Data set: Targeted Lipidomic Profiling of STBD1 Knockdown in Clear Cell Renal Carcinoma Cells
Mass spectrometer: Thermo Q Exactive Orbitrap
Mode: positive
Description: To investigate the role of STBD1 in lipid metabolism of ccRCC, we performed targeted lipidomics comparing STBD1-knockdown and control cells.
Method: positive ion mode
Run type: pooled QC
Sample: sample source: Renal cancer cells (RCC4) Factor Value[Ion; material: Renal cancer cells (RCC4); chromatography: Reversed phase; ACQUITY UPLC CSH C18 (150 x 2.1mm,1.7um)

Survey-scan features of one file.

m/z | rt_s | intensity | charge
1095.001 | 1062 | 3.8e4 | 1
1030.975 | 1063 | 2.4e5 | 1
1004.959 | 1065 | 5.3e5 | 1
675.666 | 1065 | 4.4e5 | 1
978.943 | 1065 | 3.8e5 | 1
974.949 | 1065 | 3.4e5 | -
578.630 | 1065 | 2.1e5 | 2
1156.253 | 1065 | 1.6e5 | 1
750.559 | 1065 | 1.6e5 | -
788.859 | 1065 | 6.1e4 | -
1071.006 | 1067 | 2.3e5 | 1
565.556 | 1067 | 2.0e5 | -
953.888 | 1067 | 1.8e5 | -
537.525 | 1067 | 1.8e5 | 1
1097.021 | 1067 | 5.7e4 | -
627.648 | 1067 | 3.9e4 | 2
1044.991 | 1068 | 7.9e5 | 1
922.917 | 1068 | 4.2e5 | -
649.650 | 1068 | 3.0e5 | -
997.915 | 1070 | 2.2e5 | -
1023.930 | 1070 | 2.0e5 | -
1032.990 | 1073 | 9.2e4 | -
585.638 | 1073 | 4.0e4 | -
976.965 | 1075 | 3.4e5 | 1
592.646 | 1075 | 7.2e4 | 2
1073.022 | 1077 | 2.9e5 | 1
565.556 | 1077 | 1.4e5 | 1
1099.038 | 1077 | 1.1e5 | 1
537.524 | 1077 | 9.0e4 | -
1047.006 | 1078 | 4.4e5 | 1
950.949 | 1078 | 3.7e5 | 1
677.682 | 1078 | 2.6e5 | 1
650.719 | 1078 | 5.7e4 | -
1020.990 | 1080 | 3.3e5 | 1
599.635 | 1080 | 1.7e5 | 2
1198.264 | 1082 | 8.3e4 | 1
1101.053 | 1085 | 1.4e5 | -
1075.037 | 1087 | 2.0e5 | 1
565.556 | 1087 | 7.1e4 | -
1049.021 | 1089 | 1.1e5 | 1
678.750 | 1089 | 4.1e4 | -
1103.069 | 1095 | 1.0e5 | -
591.638 | 1100 | 2.3e5 | 2
1182.269 | 1100 | 1.3e5 | -
599.633 | 1107 | 3.8e4 | -
719.270 | 1137 | 4.9e4 | -
281.843 | 1139 | 3.8e4 | -
254.824 | 1144 | 5.0e4 | -
428.385 | 1150 | 3.7e4 | -
283.840 | 1152 | 3.6e4 | -
718.768 | 1164 | 1.9e5 | 2
1436.530 | 1164 | 8.4e4 | 1
381.298 | 1187 | 1.2e5 | -
353.267 | 1187 | 8.5e4 | -
256.821 | 1187 | 6.7e4 | -
442.401 | 1198 | 3.7e4 | -
208.891 | 1211 | 3.8e4 | -
556.443 | 1213 | 7.8e4 | -
206.894 | 1215 | 4.7e4 | -
459.249 | 1216 | 4.9e4 | -
265.003 | 1218 | 4.9e4 | -
294.952 | 1220 | 5.8e5 | -
250.988 | 1220 | 2.4e5 | -
413.267 | 1220 | 5.4e4 | -
407.333 | 1220 | 4.3e4 | -
685.436 | 1220 | 4.0e4 | 1
272.970 | 1221 | 1.8e5 | -
338.093 | 1223 | 4.0e5 | 1
228.105 | 1223 | 2.1e5 | 1
239.225 | 1223 | 8.9e4 | -
467.245 | 1223 | 3.6e4 | -
425.198 | 1225 | 2.8e5 | 1
309.041 | 1225 | 4.8e4 | -
410.162 | 1225 | 4.0e4 | -
345.898 | 1225 | 3.9e4 | -
473.265 | 1226 | 2.1e5 | 1
455.209 | 1226 | 5.3e4 | -
277.910 | 1226 | 4.2e4 | -
469.224 | 1226 | 4.2e4 | -
216.923 | 1228 | 2.1e5 | -
437.194 | 1228 | 1.1e5 | 1
410.856 | 1228 | 7.0e4 | -
218.920 | 1228 | 6.9e4 | -
365.106 | 1228 | 5.9e4 | -
304.300 | 1228 | 4.0e4 | -
342.869 | 1228 | 3.8e4 | -
478.844 | 1228 | 3.7e4 | -
352.898 | 1229 | 1.5e5 | -
828.811 | 1229 | 9.9e4 | -
422.882 | 1229 | 6.3e4 | -
354.894 | 1229 | 4.9e4 | -
490.870 | 1229 | 4.7e4 | -
243.942 | 1229 | 4.6e4 | -
256.300 | 1229 | 4.6e4 | -
261.131 | 1229 | 4.4e4 | -
682.806 | 1229 | 4.1e4 | -
614.819 | 1229 | 3.9e4 | -
310.009 | 1229 | 3.9e4 | -
886.769 | 1229 | 3.7e4 | -
987.043 | 1231 | 7.2e5 | 1
